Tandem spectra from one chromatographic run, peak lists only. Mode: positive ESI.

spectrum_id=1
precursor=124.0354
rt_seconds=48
mz;Rel. Int.
123.043;199
124.036;999
124.086;297

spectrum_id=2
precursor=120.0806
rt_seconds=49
mz;Rel. Int.
109.527;67
120.082;999

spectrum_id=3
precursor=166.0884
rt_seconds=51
mz;Rel. Int.
102.968;27
108.954;28
116.963;24
120.081;547
121.087;64
131.048;33
162.006;23
166.086;999

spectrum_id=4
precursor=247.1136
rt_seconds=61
mz;Rel. Int.
101.065;90
168.101;72
187.158;92
211.130;120
224.992;85
247.116;999

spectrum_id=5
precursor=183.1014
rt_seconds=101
mz;Rel. Int.
113.963;334
118.940;138
123.081;62
125.031;179
141.953;155
153.063;124
159.967;999
160.972;203
161.906;255
161.971;265
177.976;162
180.019;158

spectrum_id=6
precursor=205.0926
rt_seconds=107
mz;Rel. Int.
144.080;68
188.071;999
189.072;149

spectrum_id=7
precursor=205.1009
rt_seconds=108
mz;Rel. Int.
146.060;108
159.093;43
188.069;999
189.076;190
205.099;206

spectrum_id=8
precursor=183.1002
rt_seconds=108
mz;Rel. Int.
108.987;31
125.058;54
131.973;33
141.957;46
156.109;41
159.965;211
159.986;38
164.969;23
165.088;101
177.983;44
183.098;999

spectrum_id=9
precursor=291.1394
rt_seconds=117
mz;Rel. Int.
136.083;105
161.054;58
165.057;56
170.962;86
178.013;71
245.226;63
273.146;49
273.187;62
291.141;999

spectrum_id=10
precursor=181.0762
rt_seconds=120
mz;Rel. Int.
97.971;96
121.064;115
123.039;109
131.968;146
155.068;51
159.966;232
177.981;195
181.077;999

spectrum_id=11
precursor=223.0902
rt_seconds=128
mz;Rel. Int.
97.985;93
99.042;176
167.895;49
204.141;102
216.973;137
223.092;999

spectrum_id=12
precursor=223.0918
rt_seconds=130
mz;Rel. Int.
154.914;49
157.966;62
159.962;95
169.080;92
202.001;49
223.094;999

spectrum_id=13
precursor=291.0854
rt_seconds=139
mz;Rel. Int.
97.991;80
123.041;364
139.039;999
140.043;370
148.042;130
149.057;133
153.054;191
163.044;237
165.059;456
175.074;160
179.073;240
207.069;154
255.165;136
257.140;117
261.060;114
273.103;160
291.090;931

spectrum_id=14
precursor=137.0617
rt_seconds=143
mz;Rel. Int.
91.057;112
137.059;999

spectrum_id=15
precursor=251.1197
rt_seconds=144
mz;Rel. Int.
88.074;272
115.072;757
121.036;999
186.995;878
192.068;772
204.034;999
204.206;272
241.234;272

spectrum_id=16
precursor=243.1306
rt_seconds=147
mz;Rel. Int.
86.099;220
120.077;68
132.099;387
166.105;75
170.137;90
183.140;115
191.067;77
197.130;999
217.077;117
225.042;77
225.122;84
236.956;84
243.131;944

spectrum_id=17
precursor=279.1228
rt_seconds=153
mz;Rel. Int.
177.019;84
194.972;122
218.045;159
219.027;107
226.071;188
279.121;999

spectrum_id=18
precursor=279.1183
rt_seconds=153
mz;Rel. Int.
121.067;121
167.066;91
198.084;30
218.047;103
219.063;128
225.149;49
232.082;96
243.035;47
244.305;34
259.100;86
262.056;182
277.142;91
277.215;167
279.117;999

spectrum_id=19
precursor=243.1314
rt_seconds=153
mz;Rel. Int.
132.102;188
168.102;89
182.061;70
191.135;58
194.111;107
197.129;198
198.138;79
207.139;96
211.061;68
225.164;70
226.150;112
243.135;999

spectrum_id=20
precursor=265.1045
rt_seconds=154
mz;Rel. Int.
165.091;376
167.073;999
185.077;449
190.064;577
205.079;651
213.008;422
219.028;330
229.138;357
235.093;119

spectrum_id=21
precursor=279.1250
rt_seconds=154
mz;Rel. Int.
83.020;111
127.035;87
152.070;62
205.159;72
231.919;22
261.109;105
266.034;121
279.123;999

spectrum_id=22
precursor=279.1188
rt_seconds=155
mz;Rel. Int.
115.074;112
120.080;75
149.009;43
176.097;83
185.085;100
195.097;80
205.081;62
234.073;71
243.157;67
255.992;31
263.092;65
276.024;24
279.123;999

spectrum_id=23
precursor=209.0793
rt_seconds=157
mz;Rel. Int.
97.989;125
148.116;139
151.093;146
177.053;120
181.048;96
186.960;221
204.970;125
209.079;999

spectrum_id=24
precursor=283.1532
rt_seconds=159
mz;Rel. Int.
127.072;90
153.089;68
159.081;23
163.055;67
167.070;81
167.149;117
191.069;68
227.068;46
235.101;64
265.066;65
265.131;102
265.247;53
266.136;91
281.132;74
283.150;999

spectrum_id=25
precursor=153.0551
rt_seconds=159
mz;Rel. Int.
85.060;181
93.035;225
125.058;468
128.018;101
153.052;999

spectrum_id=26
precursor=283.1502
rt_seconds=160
mz;Rel. Int.
101.057;46
113.075;42
115.086;43
123.082;29
151.026;31
166.082;29
182.096;50
185.162;39
190.107;41
194.996;45
199.112;49
199.894;36
201.976;33
209.182;36
221.113;42
223.096;33
229.117;37
231.180;59
236.016;38
247.134;31
265.141;131
266.246;41
267.139;18
281.126;37
283.152;999

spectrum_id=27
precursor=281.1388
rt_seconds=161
mz;Rel. Int.
101.059;99
120.079;127
141.052;91
154.045;82
184.140;104
193.087;76
194.060;106
203.035;78
203.106;108
204.020;97
223.096;72
226.144;61
235.022;118
245.116;44
265.100;70
265.137;95
281.136;999

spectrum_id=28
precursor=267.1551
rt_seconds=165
mz;Rel. Int.
129.092;693
170.848;469
177.128;857
207.056;918
231.097;958
233.077;999

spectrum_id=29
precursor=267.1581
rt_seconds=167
mz;Rel. Int.
111.115;91
115.075;56
136.010;87
167.067;41
231.134;61
233.183;59
249.104;105
249.149;60
250.154;51
252.101;45
257.085;34
267.156;999

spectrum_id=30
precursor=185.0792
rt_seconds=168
mz;Rel. Int.
87.011;84
98.058;60
125.061;70
127.095;66
141.048;54
153.056;217
154.062;76
163.122;50
167.065;50
167.109;137
170.057;639
176.024;82
181.021;65
181.940;43
185.080;999

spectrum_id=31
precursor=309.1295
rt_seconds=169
mz;Rel. Int.
110.977;133
165.087;69
173.140;141
177.158;38
209.079;174
233.071;102
234.090;136
260.013;123
264.117;125
269.047;128
287.040;95
290.270;108
307.110;346
309.132;999

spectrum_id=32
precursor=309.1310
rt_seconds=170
mz;Rel. Int.
161.099;86
175.056;270
205.127;149
232.067;171
253.043;250
266.107;57
272.027;73
279.075;178
281.899;152
292.099;130
292.199;127
293.127;127
293.208;89
296.921;130
298.730;54
307.114;999
307.153;171
309.131;891

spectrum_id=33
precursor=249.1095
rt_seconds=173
mz;Rel. Int.
136.050;827
155.067;999
159.075;701
163.111;391
167.995;850
170.078;505
204.073;712
205.077;540
207.055;448
213.166;609
216.075;218
233.087;287
233.112;735
235.087;540

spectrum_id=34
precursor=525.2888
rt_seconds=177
mz;Rel. Int.
151.029;151
167.067;108
169.066;89
174.068;94
181.048;142
183.050;100
189.092;93
192.108;108
199.062;98
209.084;200
219.071;125
219.105;687
234.066;94
244.095;85
251.124;110
267.149;200
276.004;125
283.147;215
283.171;93
325.144;96
332.081;121
333.072;93
340.137;96
344.117;74
363.165;74
445.141;89
523.267;108
525.287;999

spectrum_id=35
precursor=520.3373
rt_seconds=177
mz;Rel. Int.
133.087;283
186.062;156
199.060;130
209.076;91
211.073;88
219.099;609
220.107;102
232.071;114
241.025;132
248.025;114
261.070;130
280.091;121
281.110;172
285.172;105
299.113;88
306.141;146
307.136;139
325.172;107
333.124;93
390.141;142
392.136;153
457.239;105
487.254;153
503.302;488
504.291;116
504.326;118
505.355;102
520.337;999

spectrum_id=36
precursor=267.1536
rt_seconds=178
mz;Rel. Int.
97.045;210
135.999;179
168.014;160
177.056;92
199.182;228
209.013;123
231.142;102
237.970;111
249.111;999
252.861;40
265.142;345

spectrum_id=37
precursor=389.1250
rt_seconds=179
mz;Rel. Int.
121.039;57
167.034;49
167.066;85
177.016;87
182.056;50
188.039;76
192.038;260
192.077;24
219.105;88
229.080;83
248.984;62
252.088;84
285.144;57
291.208;52
301.174;62
315.105;56
330.192;35
336.160;50
338.163;49
353.184;64
371.106;73
373.127;62
387.102;46
387.140;151
387.176;73
389.120;999

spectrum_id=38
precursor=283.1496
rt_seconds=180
mz;Rel. Int.
121.030;183
123.040;579
169.094;90
172.062;133
182.073;103
183.098;113
185.134;133
205.121;140
225.114;120
229.125;170
231.135;83
249.080;165
251.922;45
267.133;115
283.151;999

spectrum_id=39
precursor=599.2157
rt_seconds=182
mz;Rel. Int.
145.070;217
163.080;147
181.046;207
205.043;278
206.043;118
219.072;131
240.077;191
245.061;169
249.109;137
249.139;137
267.162;175
279.137;153
283.146;444
305.018;198
340.134;198
351.122;121
367.199;182
369.135;124
391.040;128
404.129;134
408.099;163
417.160;223
418.151;144
435.180;128
481.125;175
553.197;175
597.108;153
599.209;999

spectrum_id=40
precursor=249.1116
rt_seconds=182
mz;Rel. Int.
95.047;244
117.092;113
147.066;135
192.074;105
221.114;138
249.110;999

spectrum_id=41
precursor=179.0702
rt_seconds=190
mz;Rel. Int.
91.052;29
107.061;55
147.042;168
161.060;245
161.095;29
179.072;999

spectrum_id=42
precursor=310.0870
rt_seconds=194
mz;Rel. Int.
98.976;410
117.064;445
155.111;481
161.091;345
168.080;683
175.976;381
192.148;489
196.081;266
205.095;445
205.162;144
211.078;999
237.029;302
237.091;604
238.011;503
239.070;431
245.120;237
253.141;101
255.014;172
258.064;208
261.107;503
262.092;194
265.125;230
285.115;280
291.139;374
292.113;424
293.107;259
296.053;252
308.149;201

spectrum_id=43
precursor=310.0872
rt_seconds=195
mz;Rel. Int.
167.143;331
169.071;260
173.016;414
176.138;432
189.009;266
199.004;384
199.074;219
211.072;248
219.065;366
224.005;414
225.094;195
236.076;372
237.090;999
245.065;225
249.093;213
253.141;166
261.008;219
263.104;278
265.088;296
269.015;408
273.085;296
283.040;337
290.137;248
291.094;171
292.108;615
293.040;195
293.174;662
308.153;828

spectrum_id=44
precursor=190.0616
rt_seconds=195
mz;Rel. Int.
97.106;371
125.095;599
126.101;206
154.092;198
160.050;198
171.097;314
175.041;198
176.051;66
190.061;999

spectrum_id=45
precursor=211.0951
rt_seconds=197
mz;Rel. Int.
127.109;91
132.057;54
135.114;125
150.067;134
160.047;76
178.058;213
179.065;105
191.068;170
193.160;203
211.093;999

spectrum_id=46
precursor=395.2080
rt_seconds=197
mz;Rel. Int.
97.028;860
150.070;376
162.071;215
179.071;623
181.042;451
183.053;516
183.075;408
192.069;462
193.086;688
201.016;731
207.097;612
211.103;999
211.171;505
257.148;709
272.144;698
286.078;473
293.066;258
331.087;312
337.208;462
341.188;301
354.978;451
359.176;623
369.143;612
375.183;483
393.158;483
393.230;451
393.398;247

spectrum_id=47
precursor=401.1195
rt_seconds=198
mz;Rel. Int.
171.066;109
203.068;79
205.079;145
207.061;78
209.075;111
243.114;102
249.140;79
259.067;120
261.079;107
263.110;82
287.094;92
288.988;83
289.063;80
294.040;76
331.115;99
336.091;85
346.057;76
349.208;79
350.165;83
367.204;76
381.196;76
381.306;80
383.151;143
384.150;83
385.159;75
399.124;109
399.203;76
401.119;999

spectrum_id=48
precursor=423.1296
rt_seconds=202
mz;Rel. Int.
111.043;219
126.125;999
127.036;158
161.094;261
169.063;215
181.050;938
190.087;196
197.055;273
204.080;234
208.072;419
215.145;207
225.074;334
225.085;384
226.084;488
235.144;204
241.075;150
242.069;169
249.075;184
266.142;161
276.082;154
342.216;188
344.096;161
349.121;211
361.122;300
377.188;177
403.161;158
421.183;319
423.127;357

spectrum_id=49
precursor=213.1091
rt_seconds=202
mz;Rel. Int.
84.961;188
167.104;85
180.085;137
195.102;117
195.137;102
196.126;73
213.112;999

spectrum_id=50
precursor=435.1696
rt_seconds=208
mz;Rel. Int.
143.058;170
153.056;244
167.066;731
181.049;999
201.054;152
209.114;184
217.081;178
233.081;616
249.115;196
251.089;196
256.102;178
260.152;161
263.092;265
265.135;199
273.054;143
281.101;315
291.035;155
299.091;172
309.068;229
309.212;161
353.218;175
372.122;149
386.114;158
387.143;464
399.141;208
400.160;193
417.155;437
418.155;149

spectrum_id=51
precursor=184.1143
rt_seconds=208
mz;Rel. Int.
81.068;100
84.043;172
95.018;102
97.968;137
110.038;108
118.036;140
121.096;189
145.111;156
159.971;197
161.103;180
163.114;393
167.101;89
181.131;178
184.114;999

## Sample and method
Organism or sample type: Homo sapiens
Mass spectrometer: maXis
Preparation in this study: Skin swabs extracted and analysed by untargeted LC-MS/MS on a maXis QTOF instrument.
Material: skin swab
Clinical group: psoriasis
Dataset: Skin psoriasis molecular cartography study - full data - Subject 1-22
